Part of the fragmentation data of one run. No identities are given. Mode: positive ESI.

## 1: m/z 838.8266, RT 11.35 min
	Masse 226.950 Int. 999
	Masse 291.194 Int. 131
	Masse 362.924 Int. 264
	Masse 430.911 Int. 167
	Masse 566.890 Int. 199
	Masse 583.448 Int. 152
	Masse 585.440 Int. 139
	Masse 634.873 Int. 139
	Masse 702.865 Int. 240
	Masse 838.838 Int. 152

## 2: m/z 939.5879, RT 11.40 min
	Masse 226.949 Int. 197
	Masse 294.944 Int. 84
	Masse 362.935 Int. 146
	Masse 430.913 Int. 137
	Masse 494.566 Int. 89
	Masse 495.567 Int. 95
	Masse 498.893 Int. 101
	Masse 524.604 Int. 88
	Masse 660.383 Int. 123
	Masse 939.601 Int. 999

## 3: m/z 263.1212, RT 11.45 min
	Masse 81.008 Int. 45
	Masse 87.025 Int. 39
	Masse 107.966 Int. 43
	Masse 152.037 Int. 44
	Masse 161.942 Int. 54
	Masse 180.990 Int. 74
	Masse 220.099 Int. 40
	Masse 221.113 Int. 50
	Masse 261.029 Int. 45
	Masse 261.131 Int. 999

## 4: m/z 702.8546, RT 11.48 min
	Masse 158.963 Int. 180
	Masse 226.952 Int. 579
	Masse 362.928 Int. 322
	Masse 363.930 Int. 106
	Masse 430.915 Int. 999
	Masse 498.901 Int. 312
	Masse 566.886 Int. 146
	Masse 698.487 Int. 160
	Masse 698.990 Int. 353
	Masse 699.491 Int. 365

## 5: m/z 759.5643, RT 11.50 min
	Masse 226.952 Int. 163
	Masse 611.419 Int. 128
	Masse 625.445 Int. 219
	Masse 647.456 Int. 223
	Masse 648.454 Int. 184
	Masse 693.438 Int. 139
	Masse 727.516 Int. 143
	Masse 756.530 Int. 264
	Masse 757.529 Int. 186
	Masse 759.575 Int. 999

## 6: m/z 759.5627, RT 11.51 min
	Masse 109.100 Int. 100
	Masse 327.200 Int. 111
	Masse 488.873 Int. 168
	Masse 625.441 Int. 171
	Masse 626.454 Int. 96
	Masse 647.454 Int. 258
	Masse 756.518 Int. 170
	Masse 756.821 Int. 107
	Masse 757.674 Int. 146
	Masse 759.574 Int. 999

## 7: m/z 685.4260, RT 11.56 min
	Masse 147.092 Int. 14
	Masse 226.951 Int. 18
	Masse 430.933 Int. 15
	Masse 444.123 Int. 17
	Masse 603.433 Int. 15
	Masse 617.445 Int. 17
	Masse 621.507 Int. 16
	Masse 682.407 Int. 25
	Masse 683.422 Int. 18
	Masse 685.435 Int. 999

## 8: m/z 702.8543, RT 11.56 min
	Masse 158.963 Int. 500
	Masse 226.950 Int. 901
	Masse 362.926 Int. 228
	Masse 430.912 Int. 999
	Masse 498.907 Int. 248
	Masse 566.895 Int. 215
	Masse 698.486 Int. 200
	Masse 698.988 Int. 328
	Masse 699.493 Int. 374
	Masse 700.592 Int. 193

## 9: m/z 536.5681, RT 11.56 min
	Masse 162.943 Int. 61
	Masse 184.885 Int. 55
	Masse 271.323 Int. 51
	Masse 279.127 Int. 47
	Masse 282.282 Int. 49
	Masse 284.296 Int. 113
	Masse 491.567 Int. 48
	Masse 533.319 Int. 87
	Masse 534.555 Int. 54
	Masse 536.574 Int. 999

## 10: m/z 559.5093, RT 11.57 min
	Masse 90.978 Int. 81
	Masse 217.118 Int. 76
	Masse 352.906 Int. 85
	Masse 397.165 Int. 80
	Masse 422.886 Int. 156
	Masse 511.352 Int. 78
	Masse 526.826 Int. 112
	Masse 555.834 Int. 117
	Masse 557.433 Int. 107
	Masse 559.515 Int. 999

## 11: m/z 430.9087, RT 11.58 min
	Masse 158.965 Int. 294
	Masse 158.993 Int. 73
	Masse 226.951 Int. 999
	Masse 227.960 Int. 85
	Masse 294.926 Int. 73
	Masse 312.293 Int. 69
	Masse 340.367 Int. 80
	Masse 363.938 Int. 99
	Masse 428.210 Int. 69
	Masse 429.214 Int. 118

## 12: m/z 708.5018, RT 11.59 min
	Masse 439.198 Int. 321
	Masse 495.264 Int. 740
	Masse 496.269 Int. 349
	Masse 551.325 Int. 580
	Masse 552.328 Int. 172
	Masse 607.393 Int. 332
	Masse 663.451 Int. 401
	Masse 664.450 Int. 473
	Masse 665.473 Int. 246
	Masse 708.510 Int. 999

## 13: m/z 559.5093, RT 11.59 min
	Masse 226.946 Int. 65
	Masse 243.934 Int. 65
	Masse 371.099 Int. 71
	Masse 408.725 Int. 82
	Masse 411.110 Int. 74
	Masse 524.052 Int. 91
	Masse 525.357 Int. 104
	Masse 555.848 Int. 74
	Masse 557.461 Int. 82
	Masse 559.517 Int. 999

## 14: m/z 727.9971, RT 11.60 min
	Masse 685.435 Int. 999
	Masse 686.438 Int. 400
	Masse 687.440 Int. 107
	Masse 688.442 Int. 21

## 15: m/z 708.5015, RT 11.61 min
	Masse 439.203 Int. 166
	Masse 495.266 Int. 431
	Masse 496.267 Int. 193
	Masse 551.324 Int. 265
	Masse 607.391 Int. 95
	Masse 663.452 Int. 816
	Masse 664.456 Int. 337
	Masse 665.458 Int. 84
	Masse 705.476 Int. 68
	Masse 708.509 Int. 999

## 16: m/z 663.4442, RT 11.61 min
	Masse 362.923 Int. 189
	Masse 430.915 Int. 208
	Masse 439.202 Int. 753
	Masse 495.263 Int. 948
	Masse 496.266 Int. 435
	Masse 497.274 Int. 360
	Masse 551.328 Int. 193
	Masse 607.387 Int. 494
	Masse 608.411 Int. 452
	Masse 663.448 Int. 999

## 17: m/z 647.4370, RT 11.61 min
	Masse 226.952 Int. 914
	Masse 362.922 Int. 768
	Masse 371.199 Int. 609
	Masse 423.193 Int. 707
	Masse 446.874 Int. 585
	Masse 462.247 Int. 792
	Masse 535.320 Int. 780
	Masse 536.323 Int. 999
	Masse 538.334 Int. 840
	Masse 644.360 Int. 585

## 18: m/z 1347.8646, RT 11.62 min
	Masse 226.951 Int. 75
	Masse 396.292 Int. 32
	Masse 430.916 Int. 31
	Masse 498.900 Int. 37
	Masse 685.434 Int. 999
	Masse 686.435 Int. 594
	Masse 687.438 Int. 156
	Masse 688.441 Int. 37
	Masse 689.992 Int. 38
	Masse 690.813 Int. 27

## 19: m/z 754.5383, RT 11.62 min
	Masse 226.954 Int. 81
	Masse 497.310 Int. 76
	Masse 685.434 Int. 999
	Masse 686.438 Int. 628
	Masse 687.440 Int. 164
	Masse 688.449 Int. 63
	Masse 709.369 Int. 91
	Masse 712.379 Int. 85
	Masse 752.624 Int. 69
	Masse 754.546 Int. 177

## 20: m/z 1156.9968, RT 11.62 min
	Masse 90.980 Int. 138
	Masse 158.964 Int. 111
	Masse 226.952 Int. 413
	Masse 362.919 Int. 133
	Masse 470.703 Int. 111
	Masse 494.563 Int. 999
	Masse 495.566 Int. 393
	Masse 498.900 Int. 142
	Masse 702.862 Int. 131
	Masse 1157.000 Int. 186

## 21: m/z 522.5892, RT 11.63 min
	Masse 184.887 Int. 20
	Masse 270.313 Int. 33
	Masse 271.323 Int. 26
	Masse 320.869 Int. 30
	Masse 388.852 Int. 35
	Masse 496.561 Int. 21
	Masse 519.439 Int. 30
	Masse 519.561 Int. 28
	Masse 520.581 Int. 78
	Masse 522.597 Int. 999

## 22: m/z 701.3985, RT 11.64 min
	Masse 158.964 Int. 445
	Masse 226.950 Int. 743
	Masse 362.927 Int. 219
	Masse 430.915 Int. 793
	Masse 498.903 Int. 224
	Masse 698.486 Int. 378
	Masse 698.574 Int. 213
	Masse 698.983 Int. 274
	Masse 699.492 Int. 465
	Masse 701.408 Int. 999

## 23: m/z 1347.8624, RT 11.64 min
	Masse 226.953 Int. 59
	Masse 430.917 Int. 58
	Masse 539.129 Int. 42
	Masse 685.434 Int. 999
	Masse 686.438 Int. 642
	Masse 687.441 Int. 213
	Masse 688.442 Int. 45
	Masse 698.929 Int. 43
	Masse 726.443 Int. 55
	Masse 1347.882 Int. 212

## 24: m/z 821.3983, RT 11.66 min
	Masse 156.137 Int. 83
	Masse 157.083 Int. 109
	Masse 161.106 Int. 118
	Masse 176.111 Int. 82
	Masse 226.952 Int. 248
	Masse 666.903 Int. 76
	Masse 685.432 Int. 999
	Masse 686.437 Int. 733
	Masse 687.445 Int. 176
	Masse 753.550 Int. 83

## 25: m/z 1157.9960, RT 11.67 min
	Masse 226.950 Int. 195
	Masse 420.892 Int. 72
	Masse 427.219 Int. 74
	Masse 430.926 Int. 128
	Masse 494.565 Int. 999
	Masse 495.566 Int. 550
	Masse 496.570 Int. 128
	Masse 498.902 Int. 289
	Masse 818.968 Int. 82
	Masse 1029.765 Int. 87

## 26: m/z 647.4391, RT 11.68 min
	Masse 164.921 Int. 79
	Masse 213.076 Int. 108
	Masse 226.952 Int. 108
	Masse 325.210 Int. 118
	Masse 378.911 Int. 93
	Masse 379.186 Int. 105
	Masse 517.567 Int. 75
	Masse 535.327 Int. 244
	Masse 537.331 Int. 82
	Masse 647.444 Int. 999

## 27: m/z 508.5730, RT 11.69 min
	Masse 189.889 Int. 116
	Masse 226.989 Int. 84
	Masse 371.161 Int. 124
	Masse 429.414 Int. 96
	Masse 437.239 Int. 98
	Masse 440.984 Int. 84
	Masse 441.305 Int. 82
	Masse 474.715 Int. 87
	Masse 506.570 Int. 180
	Masse 508.577 Int. 999

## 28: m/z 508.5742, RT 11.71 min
	Masse 226.249 Int. 69
	Masse 226.953 Int. 130
	Masse 244.226 Int. 90
	Masse 257.296 Int. 69
	Masse 284.323 Int. 65
	Masse 371.158 Int. 78
	Masse 372.171 Int. 102
	Masse 400.996 Int. 78
	Masse 430.911 Int. 67
	Masse 508.580 Int. 999

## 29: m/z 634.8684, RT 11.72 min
	Masse 158.963 Int. 496
	Masse 226.952 Int. 794
	Masse 227.952 Int. 158
	Masse 294.932 Int. 237
	Masse 362.925 Int. 999
	Masse 430.913 Int. 766
	Masse 431.906 Int. 125
	Masse 498.901 Int. 341
	Masse 566.875 Int. 127
	Masse 632.562 Int. 158

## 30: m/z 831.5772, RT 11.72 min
	Masse 173.080 Int. 202
	Masse 277.110 Int. 186
	Masse 430.920 Int. 166
	Masse 583.229 Int. 142
	Masse 719.466 Int. 186
	Masse 760.573 Int. 171
	Masse 770.543 Int. 226
	Masse 828.553 Int. 197
	Masse 829.683 Int. 153
	Masse 831.589 Int. 999

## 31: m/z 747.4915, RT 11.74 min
	Masse 205.084 Int. 257
	Masse 251.092 Int. 708
	Masse 575.354 Int. 283
	Masse 636.385 Int. 178
	Masse 678.589 Int. 200
	Masse 679.607 Int. 231
	Masse 687.476 Int. 180
	Masse 744.831 Int. 194
	Masse 745.529 Int. 214
	Masse 747.499 Int. 999

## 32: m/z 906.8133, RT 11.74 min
	Masse 226.953 Int. 999
	Masse 430.905 Int. 207
	Masse 431.918 Int. 134
	Masse 634.876 Int. 256
	Masse 702.852 Int. 285
	Masse 702.895 Int. 186
	Masse 770.840 Int. 124
	Masse 775.534 Int. 161
	Masse 837.474 Int. 207
	Masse 903.155 Int. 121

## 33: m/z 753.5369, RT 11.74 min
	Masse 216.921 Int. 166
	Masse 226.951 Int. 279
	Masse 239.237 Int. 125
	Masse 430.907 Int. 238
	Masse 497.300 Int. 427
	Masse 685.434 Int. 279
	Masse 711.375 Int. 238
	Masse 714.421 Int. 125
	Masse 749.506 Int. 122
	Masse 753.546 Int. 999

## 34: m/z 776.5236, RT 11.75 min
	Masse 226.949 Int. 220
	Masse 405.300 Int. 298
	Masse 430.914 Int. 202
	Masse 497.311 Int. 312
	Masse 519.298 Int. 206
	Masse 547.560 Int. 213
	Masse 750.165 Int. 213
	Masse 773.871 Int. 437
	Masse 774.620 Int. 397
	Masse 774.879 Int. 999

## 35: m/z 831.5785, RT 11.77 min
	Masse 226.952 Int. 494
	Masse 277.116 Int. 142
	Masse 334.158 Int. 162
	Masse 719.461 Int. 195
	Masse 720.482 Int. 213
	Masse 827.593 Int. 148
	Masse 828.573 Int. 189
	Masse 828.700 Int. 166
	Masse 829.611 Int. 176
	Masse 831.586 Int. 999

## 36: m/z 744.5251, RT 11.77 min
	Masse 187.073 Int. 218
	Masse 233.080 Int. 522
	Masse 251.092 Int. 777
	Masse 269.097 Int. 338
	Masse 572.387 Int. 272
	Masse 575.351 Int. 347
	Masse 684.515 Int. 352
	Masse 687.477 Int. 232
	Masse 742.521 Int. 375
	Masse 744.532 Int. 999

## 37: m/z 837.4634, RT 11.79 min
	Masse 226.951 Int. 985
	Masse 291.193 Int. 153
	Masse 362.927 Int. 242
	Masse 430.917 Int. 169
	Masse 566.890 Int. 357
	Masse 581.238 Int. 215
	Masse 583.253 Int. 262
	Masse 834.561 Int. 134
	Masse 835.551 Int. 159
	Masse 837.476 Int. 999

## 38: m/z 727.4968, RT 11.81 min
	Masse 226.952 Int. 38
	Masse 250.136 Int. 26
	Masse 269.109 Int. 26
	Masse 659.436 Int. 29
	Masse 685.436 Int. 999
	Masse 686.439 Int. 569
	Masse 687.441 Int. 122
	Masse 688.444 Int. 33
	Masse 725.471 Int. 37
	Masse 725.629 Int. 30

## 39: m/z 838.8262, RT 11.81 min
	Masse 158.967 Int. 192
	Masse 226.951 Int. 999
	Masse 291.195 Int. 332
	Masse 294.941 Int. 158
	Masse 430.918 Int. 378
	Masse 566.887 Int. 322
	Masse 581.236 Int. 317
	Masse 584.254 Int. 184
	Masse 702.865 Int. 296
	Masse 770.833 Int. 164

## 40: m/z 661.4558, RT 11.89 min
	Masse 179.070 Int. 56
	Masse 225.077 Int. 57
	Masse 377.194 Int. 37
	Masse 419.205 Int. 45
	Masse 437.214 Int. 44
	Masse 480.882 Int. 35
	Masse 549.336 Int. 153
	Masse 550.339 Int. 92
	Masse 659.474 Int. 49
	Masse 661.462 Int. 999

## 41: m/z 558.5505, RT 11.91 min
	Masse 95.086 Int. 111
	Masse 226.951 Int. 157
	Masse 352.903 Int. 153
	Masse 353.091 Int. 141
	Masse 362.925 Int. 105
	Masse 420.885 Int. 117
	Masse 430.926 Int. 371
	Masse 525.438 Int. 105
	Masse 555.379 Int. 107
	Masse 558.559 Int. 999

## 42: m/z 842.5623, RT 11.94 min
	Masse 226.952 Int. 999
	Masse 346.166 Int. 349
	Masse 362.922 Int. 308
	Masse 430.910 Int. 173
	Masse 566.887 Int. 218
	Masse 584.255 Int. 166
	Masse 585.435 Int. 173
	Masse 702.865 Int. 185
	Masse 838.472 Int. 169
	Masse 839.475 Int. 166

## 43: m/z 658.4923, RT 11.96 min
	Masse 161.058 Int. 262
	Masse 179.072 Int. 344
	Masse 207.065 Int. 355
	Masse 225.075 Int. 999
	Masse 377.194 Int. 192
	Masse 489.317 Int. 511
	Masse 546.374 Int. 314
	Masse 549.341 Int. 297
	Masse 601.442 Int. 409
	Masse 658.502 Int. 800

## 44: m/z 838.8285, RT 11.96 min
	Masse 226.951 Int. 999
	Masse 294.939 Int. 419
	Masse 362.927 Int. 407
	Masse 430.911 Int. 604
	Masse 498.902 Int. 287
	Masse 566.888 Int. 273
	Masse 702.862 Int. 811
	Masse 703.867 Int. 266
	Masse 770.858 Int. 305
	Masse 838.834 Int. 553

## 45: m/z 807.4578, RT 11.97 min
	Masse 146.118 Int. 999
	Masse 147.118 Int. 117
	Masse 362.926 Int. 225
	Masse 550.259 Int. 170
	Masse 555.225 Int. 283
	Masse 583.249 Int. 290
	Masse 591.255 Int. 184
	Masse 609.268 Int. 563
	Masse 610.273 Int. 208
	Masse 807.466 Int. 771

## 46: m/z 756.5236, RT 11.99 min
	Masse 302.133 Int. 314
	Masse 320.150 Int. 326
	Masse 535.326 Int. 372
	Masse 647.450 Int. 999
	Masse 648.458 Int. 245
	Masse 697.524 Int. 220
	Masse 753.553 Int. 541
	Masse 754.554 Int. 250
	Masse 754.672 Int. 212
	Masse 756.533 Int. 923

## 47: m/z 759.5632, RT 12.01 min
	Masse 226.949 Int. 56
	Masse 472.268 Int. 49
	Masse 647.450 Int. 113
	Masse 648.448 Int. 59
	Masse 756.529 Int. 581
	Masse 757.028 Int. 144
	Masse 757.457 Int. 46
	Masse 757.539 Int. 373
	Masse 758.031 Int. 60
	Masse 759.573 Int. 999

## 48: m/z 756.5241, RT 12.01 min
	Masse 320.147 Int. 145
	Masse 321.154 Int. 116
	Masse 535.319 Int. 161
	Masse 584.392 Int. 95
	Masse 644.412 Int. 111
	Masse 647.451 Int. 265
	Masse 696.507 Int. 123
	Masse 753.549 Int. 127
	Masse 754.561 Int. 111
	Masse 756.533 Int. 999

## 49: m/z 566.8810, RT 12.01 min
	Masse 158.964 Int. 174
	Masse 226.951 Int. 999
	Masse 282.314 Int. 135
	Masse 294.940 Int. 304
	Masse 362.926 Int. 762
	Masse 363.930 Int. 194
	Masse 430.911 Int. 480
	Masse 498.894 Int. 103
	Masse 564.609 Int. 396
	Masse 564.703 Int. 125

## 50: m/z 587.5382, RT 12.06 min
	Masse 90.978 Int. 698
	Masse 255.057 Int. 825
	Masse 362.930 Int. 698
	Masse 379.923 Int. 777
	Masse 381.424 Int. 793
	Masse 477.336 Int. 698
	Masse 551.831 Int. 761
	Masse 553.369 Int. 936
	Masse 553.893 Int. 730
	Masse 585.283 Int. 999

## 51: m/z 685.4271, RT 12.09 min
	Masse 129.987 Int. 15
	Masse 226.950 Int. 23
	Masse 363.296 Int. 17
	Masse 387.301 Int. 33
	Masse 446.360 Int. 15
	Masse 640.495 Int. 21
	Masse 666.450 Int. 16
	Masse 683.436 Int. 33
	Masse 683.564 Int. 49
	Masse 685.434 Int. 999

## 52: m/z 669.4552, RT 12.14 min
	Masse 158.984 Int. 337
	Masse 200.959 Int. 331
	Masse 226.951 Int. 661
	Masse 430.914 Int. 876
	Masse 498.892 Int. 675
	Masse 558.371 Int. 357
	Masse 566.890 Int. 480
	Masse 572.567 Int. 448
	Masse 599.405 Int. 344
	Masse 669.462 Int. 999

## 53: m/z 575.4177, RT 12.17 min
	Masse 139.033 Int. 355
	Masse 243.060 Int. 369
	Masse 256.256 Int. 500
	Masse 371.157 Int. 514
	Masse 371.217 Int. 413
	Masse 463.303 Int. 999
	Masse 464.306 Int. 507
	Masse 546.684 Int. 369
	Masse 558.510 Int. 376
	Masse 573.398 Int. 478

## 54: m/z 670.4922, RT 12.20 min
	Masse 226.950 Int. 152
	Masse 362.922 Int. 92
	Masse 428.241 Int. 100
	Masse 446.250 Int. 263
	Masse 447.247 Int. 118
	Masse 558.373 Int. 517
	Masse 559.373 Int. 96
	Masse 560.383 Int. 85
	Masse 667.406 Int. 97
	Masse 670.499 Int. 999

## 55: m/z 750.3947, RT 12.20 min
	Masse 226.951 Int. 97
	Masse 654.333 Int. 65
	Masse 685.441 Int. 99
	Masse 694.354 Int. 73
	Masse 709.377 Int. 999
	Masse 710.381 Int. 465
	Masse 711.379 Int. 523
	Masse 712.382 Int. 278
	Masse 746.843 Int. 222
	Masse 747.853 Int. 114

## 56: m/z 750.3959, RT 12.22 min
	Masse 226.952 Int. 80
	Masse 678.594 Int. 51
	Masse 693.351 Int. 44
	Masse 709.381 Int. 999
	Masse 710.382 Int. 574
	Masse 711.380 Int. 625
	Masse 712.383 Int. 269
	Masse 713.387 Int. 49
	Masse 746.845 Int. 67
	Masse 747.851 Int. 78

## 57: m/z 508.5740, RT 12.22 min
	Masse 253.261 Int. 47
	Masse 292.230 Int. 49
	Masse 371.168 Int. 72
	Masse 448.230 Int. 47
	Masse 486.818 Int. 42
	Masse 493.515 Int. 44
	Masse 505.332 Int. 46
	Masse 506.338 Int. 72
	Masse 506.564 Int. 67
	Masse 508.580 Int. 999

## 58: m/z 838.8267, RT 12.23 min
	Masse 226.953 Int. 999
	Masse 347.182 Int. 180
	Masse 362.927 Int. 552
	Masse 430.910 Int. 381
	Masse 566.888 Int. 278
	Masse 634.867 Int. 324
	Masse 702.863 Int. 346
	Masse 834.632 Int. 196
	Masse 835.110 Int. 163
	Masse 835.542 Int. 212

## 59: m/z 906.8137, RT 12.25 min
	Masse 158.963 Int. 157
	Masse 226.953 Int. 999
	Masse 362.925 Int. 291
	Masse 430.914 Int. 136
	Masse 566.895 Int. 164
	Masse 634.877 Int. 227
	Masse 702.877 Int. 199
	Masse 704.849 Int. 135
	Masse 837.478 Int. 227
	Masse 839.491 Int. 232

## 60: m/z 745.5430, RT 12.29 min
	Masse 472.896 Int. 42
	Masse 482.539 Int. 31
	Masse 483.330 Int. 32
	Masse 608.891 Int. 29
	Masse 636.631 Int. 30
	Masse 678.606 Int. 138
	Masse 679.600 Int. 49
	Masse 709.381 Int. 999
	Masse 710.388 Int. 130
	Masse 711.382 Int. 37

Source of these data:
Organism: Cyanobacteria
MS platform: maXis
Preparation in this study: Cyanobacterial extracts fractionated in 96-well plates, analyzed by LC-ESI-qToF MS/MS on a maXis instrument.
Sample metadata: method: LC-ESI-qToF MS/MS, maXis
Project: Cyanobacteria
